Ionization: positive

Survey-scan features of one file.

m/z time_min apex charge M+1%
113.970 0.22 5.2e1 - -
113.969 0.52 4.9e1 - -
243.028 0.70 2.1e2 - -
672.849 0.70 1.5e2 1 61
643.875 0.70 8.3e1 - -
202.978 0.70 8.1e1 - -
110.004 0.71 7.8e2 - -
223.995 0.71 4.0e2 - -
254.949 0.71 3.1e2 1 26
182.968 0.71 2.9e2 - -
111.014 0.71 2.6e2 - -
200.979 0.71 2.2e2 - -
640.891 0.71 2.2e2 - -
671.847 0.71 2.0e2 - -
669.850 0.71 2.0e2 - -
413.892 0.71 1.8e2 - -
382.938 0.71 1.7e2 - -
638.896 0.71 1.7e2 - -
670.851 0.71 1.6e2 - -
641.886 0.71 1.5e2 - -
170.074 0.71 1.3e2 - -
642.884 0.71 1.3e2 - -
268.955 0.71 1.3e2 - -
700.805 0.71 1.1e2 - -
384.936 0.71 1.1e2 - -
184.969 0.71 1.0e2 - -
273.979 0.71 9.7e1 - -
383.940 0.71 8.7e1 - -
244.028 0.71 8.1e1 - -
410.935 0.71 6.9e1 - -
215.923 0.71 5.3e1 - -
123.046 0.71 5.3e1 - -
269.958 0.71 5.1e1 - -
327.911 0.71 5.0e1 - -
140.966 0.72 3.9e2 - -
129.043 0.72 3.6e2 - -
213.922 0.72 3.0e2 - -
112.011 0.72 2.6e2 - -
225.995 0.72 1.4e2 1 20
128.026 0.72 1.2e2 - -
114.992 0.72 1.2e2 - -
299.909 0.72 1.2e2 - -
444.845 0.72 9.5e1 1 35
244.879 0.72 7.6e1 - -
701.800 0.72 7.5e1 - -
131.043 0.72 6.3e1 - -
555.870 0.72 5.9e1 - -
441.890 0.72 5.7e1 - -
127.030 0.72 5.5e1 - -
524.913 0.72 5.3e1 - -
112.973 0.73 1.5e2 - -
151.042 0.73 1.2e2 - -
231.934 0.73 1.2e2 - -
285.907 0.73 6.4e1 - -
300.912 0.73 6.0e1 - -
245.027 0.73 5.9e1 - -
147.057 0.73 4.8e1 - -
703.801 0.73 4.8e1 - -
201.981 0.74 6.2e1 - -
442.806 0.78 2.8e2 - -
528.766 0.78 1.9e2 - -
694.691 0.78 1.4e2 - -
206.887 0.79 1.7e3 - -
274.882 0.79 3.3e2 - -
358.845 0.79 1.1e2 - -
290.853 0.79 2.9e3 1 5
122.927 0.79 1.0e3 - -
542.740 0.79 9.4e2 - -
458.781 0.79 7.6e2 1 7
208.892 0.79 5.2e2 - -
544.741 0.79 4.8e2 - -
526.768 0.79 4.1e2 - -
716.629 0.79 2.2e2 - -
124.929 0.79 2.1e2 - -
374.820 0.79 1.5e2 - -
190.920 0.79 1.5e2 - -
546.741 0.79 1.2e2 - -
794.624 0.79 1.1e2 - -
214.852 0.79 1.1e2 - -
852.590 0.79 6.2e1 - -
448.759 0.80 1.4e2 - -
208.981 0.81 3.4e2 - -
468.750 0.84 4.7e1 - -
174.899 0.85 1.2e2 - -
258.118 0.85 1.1e2 - -
186.026 0.85 1.1e2 - -
305.142 0.85 6.3e1 - -
130.052 0.85 3.5e2 1 9
102.059 0.85 1.1e2 - -
148.063 0.86 4.5e2 - -
147.080 0.86 2.8e2 - -
104.074 0.86 8.2e1 - -
219.035 0.87 1.8e2 - -
203.061 0.87 4.9e1 - -
455.127 0.89 4.2e2 - -
138.058 0.90 2.9e2 - -
293.073 0.90 4.6e2 - -
116.073 0.92 3.6e2 - -
247.052 0.92 9.6e1 - -
543.142 0.93 7.9e2 1 18
335.074 0.93 3.7e2 - -
490.190 0.93 2.4e2 1 21
343.131 0.93 2.4e2 - -
163.066 0.93 8.6e1 - -
527.164 0.93 8.1e1 - -
247.054 0.93 6.8e1 - -
666.186 0.93 6.0e1 - -
348.078 0.94 6.9e2 1 16
276.126 0.94 4.1e2 - -
263.023 0.94 3.9e2 - -
127.043 0.94 2.3e2 - -
145.056 0.94 1.5e2 - -
1027.385 0.94 9.9e1 - -
783.229 0.94 6.5e1 - -
265.026 0.94 4.9e1 - -
381.072 0.95 3.0e3 - -
383.090 0.95 5.8e2 1 17
365.113 0.95 4.3e2 - -
723.211 0.95 3.9e2 - -
576.113 0.95 8.0e1 - -
739.169 0.95 7.4e1 - -
514.138 0.95 6.8e1 1 27
1066.341 0.95 5.5e1 1 72
673.189 0.95 5.5e1 - -
503.221 0.96 1.3e2 - -
396.046 0.96 5.6e1 - -
558.106 0.96 5.1e1 1 45
460.213 0.96 1.6e2 - -
517.015 0.97 1.1e2 - -
118.091 0.98 1.4e2 - -
242.999 1.14 1.8e2 - -
118.091 1.30 1.4e2 - -
484.131 1.31 7.4e1 - -
348.078 1.32 6.5e2 - -
161.097 1.32 6.4e1 - -
185.014 1.34 8.7e1 - -
150.062 1.43 9.9e1 - -
133.036 1.44 5.6e1 - -
243.000 1.49 2.3e2 - -
449.981 1.49 1.1e2 1 47
462.991 1.49 9.6e1 - -
242.997 1.50 2.1e2 - -
143.039 1.50 1.1e2 1 9
113.027 1.50 9.5e1 - -
222.069 1.50 8.0e1 - -
125.029 1.50 7.9e1 - -
141.023 1.50 7.2e1 - -
405.992 1.50 7.0e1 - -
227.027 1.50 6.4e1 - -
169.019 1.51 2.6e2 - -
437.988 1.51 2.1e2 - -
393.996 1.51 2.3e2 1 15
129.023 1.51 2.0e2 - -
438.991 1.51 1.4e2 - -
139.008 1.52 1.5e2 - -
111.011 1.52 5.3e1 - -
157.020 1.53 5.5e1 - -
337.099 1.54 1.4e2 - -
141.965 1.74 7.9e1 - -
165.061 1.79 2.1e2 - -
123.049 1.79 1.9e2 - -
322.093 1.81 2.3e2 2 25
130.055 1.82 5.8e1 1 9
332.148 1.84 7.7e1 - -
113.039 1.84 7.9e1 - -
229.162 1.86 5.2e1 - -
182.085 1.88 5.0e2 1 13
165.058 1.88 3.2e2 1 11
307.089 1.88 1.9e2 1 21
136.081 1.88 1.6e2 - -
101.027 1.89 1.2e2 1 12
613.175 1.89 1.0e2 - -
289.981 1.89 5.9e1 - -
346.063 1.89 5.6e1 - -
348.079 1.95 2.2e2 - -
132.104 1.96 3.8e2 1 7
269.119 1.98 2.5e2 - -
136.067 1.98 2.4e2 - -
152.064 2.05 1.0e2 - -
133.113 2.05 7.3e1 - -
346.123 2.11 9.9e1 - -
113.969 2.16 5.1e1 - -
261.155 2.19 5.1e1 - -
141.965 2.21 7.8e1 - -
141.965 2.40 7.9e1 - -
158.969 2.40 4.7e1 - -
167.097 2.55 1.4e2 - -
121.091 2.55 1.0e2 - -
131.054 2.55 5.8e1 - -
384.129 2.65 7.2e1 - -
370.009 2.66 7.0e1 - -
158.968 2.70 5.0e1 - -
141.965 2.73 9.0e1 - -
219.142 2.74 9.6e1 - -
219.056 2.85 9.1e1 - -
203.148 2.86 7.4e1 - -
474.186 2.93 2.9e2 - -
298.106 3.04 7.4e1 - -
235.151 3.10 1.0e2 - -
158.969 3.10 5.0e1 - -
229.160 3.12 4.7e1 - -
449.207 3.14 7.5e1 1 27
448.205 3.15 3.4e2 1 24
188.073 3.20 6.0e2 - -
205.104 3.20 2.9e2 - -
189.080 3.20 1.1e2 - -
307.176 3.23 6.8e1 - -
561.255 3.26 1.3e2 - -
338.097 3.30 1.9e2 - -
757.226 3.34 8.3e1 - -
231.178 3.35 1.2e2 - -
158.968 3.37 4.7e1 - -
141.965 3.48 8.8e1 - -
436.191 3.59 6.2e1 - -
581.157 3.60 3.5e3 1 30
563.149 3.60 6.9e1 - -
613.151 3.60 6.8e1 - -
580.156 3.61 7.9e1 - -
436.185 3.63 5.9e1 - -
177.061 3.64 8.6e1 - -
401.173 3.71 9.1e1 - -
158.968 3.76 5.7e1 - -
596.180 3.80 5.8e1 - -
613.157 3.81 7.6e1 - -
579.144 3.81 4.7e1 - -
727.218 3.83 6.3e1 - -
613.152 3.86 9.6e1 - -
580.157 3.86 8.3e1 - -
563.152 3.86 6.6e1 - -
581.157 3.86 3.3e3 1 31
1161.316 3.86 5.9e1 - -
565.159 3.89 4.2e3 1 33
547.154 3.89 1.3e2 - -
209.162 3.92 4.8e1 - -
612.176 3.92 2.0e3 1 28
664.086 3.92 1.4e2 - -
665.092 3.92 1.2e2 - -
1221.335 3.92 7.3e1 - -
633.156 3.92 5.1e1 - -
449.118 3.93 1.5e2 1 21
610.161 3.93 1.5e2 - -
644.174 3.93 5.0e1 - -
515.151 3.94 1.0e2 - -
757.232 3.97 6.8e1 - -
595.176 4.00 3.1e2 1 32
581.165 4.00 9.4e1 1 30
338.067 4.01 2.3e2 - -
353.058 4.03 5.5e1 - -
565.160 4.06 3.2e3 1 30
245.196 4.06 1.3e2 - -
433.123 4.06 6.9e1 - -
727.219 4.08 9.7e1 - -
730.065 4.08 9.4e1 - -
340.084 4.08 4.4e2 1 23
438.002 4.08 9.2e1 - -
449.113 4.12 1.7e3 - -
450.123 4.12 4.1e2 1 29
448.114 4.12 8.6e1 - -
431.104 4.12 4.9e1 - -
568.181 4.15 1.0e2 - -
618.081 4.15 7.1e1 - -
565.154 4.16 4.9e3 - -
566.168 4.16 1.7e3 - -
547.156 4.16 1.8e2 1 32
1129.321 4.16 6.3e1 - -
587.148 4.16 5.4e1 - -
158.968 4.22 5.2e1 - -
236.190 4.26 3.4e2 - -
651.107 4.27 5.0e1 - -
596.181 4.29 3.2e3 1 25
433.125 4.29 3.5e2 1 23
648.089 4.29 2.2e2 - -
1242.258 4.29 1.4e2 1 90
617.166 4.29 7.2e1 - -
649.099 4.30 1.8e2 1 26
141.965 4.32 7.8e1 - -
338.095 4.34 8.8e1 - -
480.233 4.35 5.6e2 1 30
757.210 4.39 4.3e3 1 35
565.166 4.39 2.0e2 1 36
179.077 4.39 7.3e1 - -
811.133 4.39 5.3e1 - -
626.191 4.41 2.8e3 1 25
787.220 4.41 2.0e3 1 40
681.141 4.41 5.5e1 - -
647.168 4.41 5.5e1 - -
482.249 4.42 3.3e2 - -
678.105 4.42 1.4e2 - -
679.107 4.42 1.2e2 - -
1303.290 4.42 6.2e1 - -
579.181 4.45 5.6e1 - -
480.231 4.46 5.3e2 1 29
141.966 4.50 8.3e1 - -
771.220 4.50 5.2e1 - -
482.249 4.51 2.2e2 1 32
801.223 4.51 4.7e1 - -
683.156 4.52 8.2e2 1 36
653.145 4.52 1.3e2 1 28
682.157 4.53 4.7e1 - -
433.122 4.56 5.7e2 1 22
757.200 4.57 8.5e1 1 51
787.218 4.58 6.0e1 - -
141.966 4.61 1.0e2 - -
339.080 4.64 1.8e2 - -
503.201 4.65 5.6e2 - -
311.139 4.65 1.5e2 - -
323.138 4.65 1.2e2 - -
538.238 4.65 1.1e2 - -
520.199 4.65 8.0e1 - -
669.179 4.65 7.4e1 - -
757.211 4.66 2.6e2 1 37
341.150 4.66 1.2e2 - -
520.210 4.66 9.9e1 - -
787.221 4.68 6.4e1 - -
147.051 4.68 1.1e2 - -
331.159 4.68 7.4e1 - -
463.134 4.71 4.9e2 1 26
449.119 4.73 2.5e2 1 23
339.083 4.75 7.2e1 - -
321.069 4.77 7.0e1 - -
113.970 4.78 7.8e1 - -
158.967 4.79 6.2e1 - -
141.965 4.80 9.7e1 - -
801.239 4.85 4.1e3 1 37
741.211 4.85 6.3e3 1 34
794.153 4.85 5.9e1 - -
493.144 4.86 4.2e2 1 24
177.063 4.86 5.5e1 - -
771.212 4.87 1.0e4 - -
772.228 4.87 3.5e3 1 25
331.089 4.87 3.8e2 - -
824.141 4.87 9.0e1 - -
826.153 4.88 5.1e1 - -
825.139 4.89 1.0e2 - -
655.200 4.91 2.4e2 1 29
515.164 4.95 1.4e2 - -
207.071 4.95 8.3e1 - -
182.198 4.98 8.6e1 - -
639.204 5.03 8.2e2 1 34
655.210 5.05 4.7e1 - -
141.964 5.06 9.7e1 - -
609.197 5.07 7.6e1 - -
577.167 5.10 2.9e2 - -
158.969 5.10 6.1e1 - -
625.192 5.12 2.3e2 - -
317.039 5.12 1.4e2 - -
351.077 5.12 7.7e1 - -
741.214 5.12 7.9e2 1 40
801.233 5.14 1.0e2 - -
771.224 5.17 5.0e2 1 33
772.225 5.17 2.2e2 1 33
158.967 5.17 7.1e1 - -
799.182 5.18 5.8e1 - -
353.097 5.23 2.4e2 1 19
859.205 5.25 4.8e2 1 48
493.132 5.29 3.9e3 - -
494.142 5.29 1.2e3 - -
985.276 5.29 8.4e2 1 52
495.155 5.29 3.0e2 - -
331.089 5.29 8.3e1 - -
1039.192 5.29 7.9e1 - -
492.140 5.30 9.4e1 - -
829.193 5.31 1.4e2 1 45
463.132 5.32 3.2e2 1 27
214.187 5.32 5.0e1 - -
158.969 5.36 6.5e1 - -
141.964 5.45 1.0e2 - -
831.249 5.50 2.7e2 1 42
744.227 5.50 4.7e1 - -
831.238 5.50 2.3e2 1 50
745.219 5.50 6.2e1 - -
493.144 5.51 4.5e2 1 31
331.094 5.51 5.7e1 - -
689.218 5.53 5.7e2 1 34
719.230 5.53 3.0e2 1 37
515.164 5.53 1.0e2 1 24
801.234 5.56 5.9e1 - -
659.207 5.63 1.0e2 - -
719.229 5.64 9.3e1 1 41
599.312 5.64 5.2e1 - -
801.238 5.67 1.7e2 1 47
158.969 5.70 7.6e1 - -
689.220 5.71 5.7e2 1 38
771.226 5.73 4.8e1 - -
411.050 5.76 1.9e2 - -
158.965 5.76 6.8e1 - -
111.023 5.78 4.8e1 - -
579.147 5.81 7.8e1 - -
557.175 5.83 1.5e2 - -
158.964 5.96 5.7e1 - -
699.206 6.03 6.4e1 - -
659.211 6.05 5.5e1 - -
689.224 6.12 1.2e2 1 45
689.221 6.27 9.3e1 - -
796.274 6.38 1.3e2 1 40
547.299 6.38 5.0e1 - -
761.238 6.38 6.5e2 - -
557.175 6.38 3.3e2 1 26
558.174 6.38 9.5e1 - -
801.230 6.38 6.2e1 - -
